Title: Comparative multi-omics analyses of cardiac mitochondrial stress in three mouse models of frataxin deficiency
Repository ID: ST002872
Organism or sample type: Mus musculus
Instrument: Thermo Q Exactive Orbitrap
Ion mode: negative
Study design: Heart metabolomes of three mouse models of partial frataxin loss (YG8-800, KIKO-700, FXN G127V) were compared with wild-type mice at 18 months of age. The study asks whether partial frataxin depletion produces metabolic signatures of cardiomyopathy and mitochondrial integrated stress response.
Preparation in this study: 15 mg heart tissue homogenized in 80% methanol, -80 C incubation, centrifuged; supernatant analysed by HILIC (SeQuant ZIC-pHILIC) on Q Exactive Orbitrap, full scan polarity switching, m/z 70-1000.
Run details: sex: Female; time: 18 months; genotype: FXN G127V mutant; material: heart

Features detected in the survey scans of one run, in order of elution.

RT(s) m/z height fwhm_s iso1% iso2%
655 187.072 4.3e4 10 - -
655 147.041 4.1e4 10 - -
655 152.936 3.9e4 12 - -
655 80.975 3.2e4 17 - -
655 164.012 2.6e4 8 - -
656 161.009 1.1e5 23 - -
656 170.997 8.4e4 25 - -
656 132.868 8.0e4 21 - -
656 272.007 6.6e4 5 - -
656 154.869 6.1e4 12 - -
656 327.086 5.8e4 12 - -
656 318.042 5.7e4 9 - -
656 404.104 5.7e4 17 - -
656 246.057 5.1e4 17 - -
656 216.087 4.2e4 25 - -
656 83.014 3.2e4 17 - -
656 189.077 3.2e4 18 - -
656 146.867 3.0e4 9 - -
657 209.066 9.4e4 12 - -
657 148.033 7.8e4 27 - -
657 184.061 6.0e4 30 - -
657 193.035 4.8e4 17 - -
657 105.032 4.7e4 14 - -
657 233.030 3.6e4 33 - -
659 231.098 8.4e4 19 - -
659 217.083 8.3e4 16 - -
659 142.009 7.3e4 8 - -
659 299.103 7.2e4 6 - -
659 161.994 7.1e4 8 - -
659 190.035 5.0e4 21 - -
659 121.041 4.0e4 13 - -
659 389.039 3.8e4 9 - -
659 401.087 3.6e4 12 - -
659 273.109 3.2e4 6 - -
659 199.072 2.7e4 7 - -
660 360.087 1.6e5 11 - -
660 561.111 1.4e5 8 - -
660 686.098 9.3e4 12 32 -
660 86.025 6.7e4 115 - -
660 268.050 6.7e4 12 - -
660 128.030 5.5e4 8 - -
660 236.077 4.5e4 12 - -
660 175.085 4.3e4 8 - -
660 176.981 3.8e4 25 - -
660 332.059 3.6e4 8 - -
660 91.004 3.1e4 10 - -
660 179.020 2.9e4 8 - -
660 237.037 2.6e4 6 - -
661 343.082 7.9e4 11 - -
661 409.051 5.5e4 11 - -
661 73.905 5.3e4 10 - -
661 204.034 4.6e4 6 - -
661 144.006 4.5e4 27 - -
661 232.046 3.8e4 11 - -
661 180.066 2.4e4 33 - -
662 688.172 1.1e5 14 41 -
662 202.072 6.4e4 16 - -
662 198.008 5.9e4 19 - -
662 301.033 5.8e4 11 - -
662 664.175 5.5e4 12 - -
662 753.084 4.7e4 6 - -
662 384.030 3.8e4 7 - -
662 200.056 3.5e4 13 - -
662 270.946 3.4e4 11 - -
662 664.164 3.1e4 12 - -
662 89.046 3.1e4 40 - -
662 414.119 3.0e4 6 - -
662 190.026 2.8e4 13 - -
663 272.045 1.2e5 12 - -
663 444.033 1.1e5 12 - -
663 382.033 9.9e4 11 - -
663 346.222 4.5e4 10 - -
663 179.997 4.4e4 29 - -
665 73.793 1.5e5 12 - -
665 715.100 1.4e5 11 28 -
665 77.016 1.2e5 11 - -
665 556.093 7.6e4 10 - -
665 157.050 7.4e4 128 - -
665 73.905 6.9e4 10 - -
665 77.015 5.0e4 12 - -
665 250.093 3.8e4 14 - -
665 77.128 2.2e4 8 - -
666 86.516 9.9e4 14 - -
666 542.114 6.9e4 13 - -
666 185.082 4.3e4 189 - -
666 186.038 3.1e4 5 - -
666 104.064 2.6e4 5 - -
667 445.981 9.8e4 10 - -
667 78.958 7.6e4 13 - -
667 128.030 5.7e4 17 - -
667 78.957 5.6e4 10 - -
667 162.077 3.6e4 13 - -
668 220.032 7.9e4 12 - -
668 138.031 6.1e4 11 - -
668 287.101 5.3e4 7 - -
668 356.104 4.7e4 16 - -
668 345.890 4.5e4 11 - -
668 221.066 4.3e4 47 - -
668 177.032 2.5e4 27 - -
669 633.123 1.6e5 12 24 -
